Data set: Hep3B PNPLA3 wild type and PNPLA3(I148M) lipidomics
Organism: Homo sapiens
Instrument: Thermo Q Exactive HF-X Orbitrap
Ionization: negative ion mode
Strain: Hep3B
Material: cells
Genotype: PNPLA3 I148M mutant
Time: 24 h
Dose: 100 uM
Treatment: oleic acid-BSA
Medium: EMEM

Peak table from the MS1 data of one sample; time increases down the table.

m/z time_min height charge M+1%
668.5758 15.52 4.0e4 - -
777.5480 15.52 3.7e4 - -
890.6389 15.53 1.9e5 1 64
1182.7733 15.53 1.1e5 - -
849.6236 15.53 5.5e4 - -
650.5734 15.53 4.3e4 - -
730.5761 15.55 8.1e4 1 48
1401.8821 15.55 5.9e4 1 65
612.5493 15.55 4.0e4 - -
297.0591 15.55 3.9e4 - -
329.0325 15.56 2.1e5 - -
655.5632 15.56 1.4e5 1 43
673.4817 15.56 1.2e5 - -
752.5511 15.56 5.5e4 - -
218.8775 15.56 5.3e4 - -
230.9314 15.56 4.7e4 - -
430.0691 15.56 4.1e4 - -
628.5442 15.58 1.6e5 1 43
592.5669 15.58 7.9e4 - -
271.0160 15.59 2.2e5 1 8
1425.8844 15.59 1.2e5 1 82
242.9944 15.59 4.6e4 - -
719.5873 15.61 9.9e4 - -
1052.6935 15.63 1.0e5 1 60
1260.7821 15.63 7.1e4 1 73
314.1122 15.63 4.7e4 - -
1206.8086 15.63 4.4e4 - -
827.5994 15.63 3.9e4 - -
872.6170 15.64 2.5e5 1 54
866.6288 15.64 1.3e5 - -
868.6445 15.64 5.4e4 - -
359.0709 15.64 5.0e4 - -
1154.7784 15.66 3.0e5 1 57
1016.7257 15.66 2.1e5 1 65
703.5899 15.66 5.5e4 - -
700.5004 15.66 4.3e4 - -
747.5676 15.66 4.0e4 - -
203.9406 15.66 3.9e4 - -
769.6234 15.67 3.6e5 1 54
776.6411 15.67 1.2e5 - -
871.6640 15.67 7.7e4 - -
892.6438 15.69 2.3e5 1 53
810.6016 15.69 9.9e4 - -
867.6319 15.69 7.9e4 - -
652.5889 15.70 3.2e5 1 39
764.6027 15.70 2.5e5 1 54
720.5761 15.70 2.5e5 1 58
696.6144 15.70 2.1e5 1 41
808.6671 15.70 2.0e5 1 52
214.4019 15.70 1.5e5 - -
1129.6243 15.70 1.4e5 1 51
1197.6112 15.70 7.3e4 1 62
214.4246 15.70 6.1e4 - -
211.0971 15.70 5.8e4 - -
693.6516 15.72 2.9e5 1 47
610.5612 15.72 1.5e5 1 47
942.6439 15.72 1.4e5 - -
1020.7230 15.72 7.8e4 - -
1008.9003 15.72 7.3e4 - -
1010.6296 15.72 7.1e4 - -
989.6391 15.72 7.1e4 1 98
748.6187 15.72 6.1e4 - -
513.4514 15.72 5.0e4 - -
202.9391 15.72 4.8e4 - -
777.6348 15.73 2.8e5 1 52
1739.3432 15.73 1.9e5 1 44
761.6392 15.73 1.8e5 1 58
848.6517 15.73 1.6e5 1 81
1123.6082 15.73 1.3e5 1 60
909.6896 15.73 1.1e5 - -
943.7124 15.73 9.9e4 1 90
236.1052 15.73 8.2e4 - -
650.5173 15.73 6.5e4 - -
1259.5828 15.73 6.4e4 - -
742.6322 15.73 5.4e4 - -
462.3225 15.73 5.0e4 - -
971.6572 15.75 1.8e5 1 69
859.6325 15.75 1.0e5 - -
754.5770 15.75 8.1e4 - -
1191.5935 15.75 7.2e4 - -
294.1792 15.75 7.2e4 - -
795.5890 15.75 6.6e4 - -
227.0921 15.75 6.2e4 - -
792.6131 15.76 2.4e5 - -
581.5267 15.76 1.8e5 - -
796.5871 15.76 1.3e5 - -
1009.6235 15.76 1.0e5 - -
221.1543 15.76 9.5e4 - -
674.4847 15.76 5.7e4 - -
1095.8535 15.78 3.3e5 1 77
709.6461 15.78 2.8e5 1 51
847.6486 15.78 2.5e5 - -
769.5718 15.78 2.2e5 - -
1055.6201 15.78 1.8e5 1 70
941.6378 15.78 1.7e5 - -
743.5957 15.78 1.3e5 1 60
1738.3377 15.78 1.3e5 - -
473.2823 15.78 1.3e5 - -
818.6301 15.78 1.2e5 1 53
657.4743 15.78 1.1e5 - -
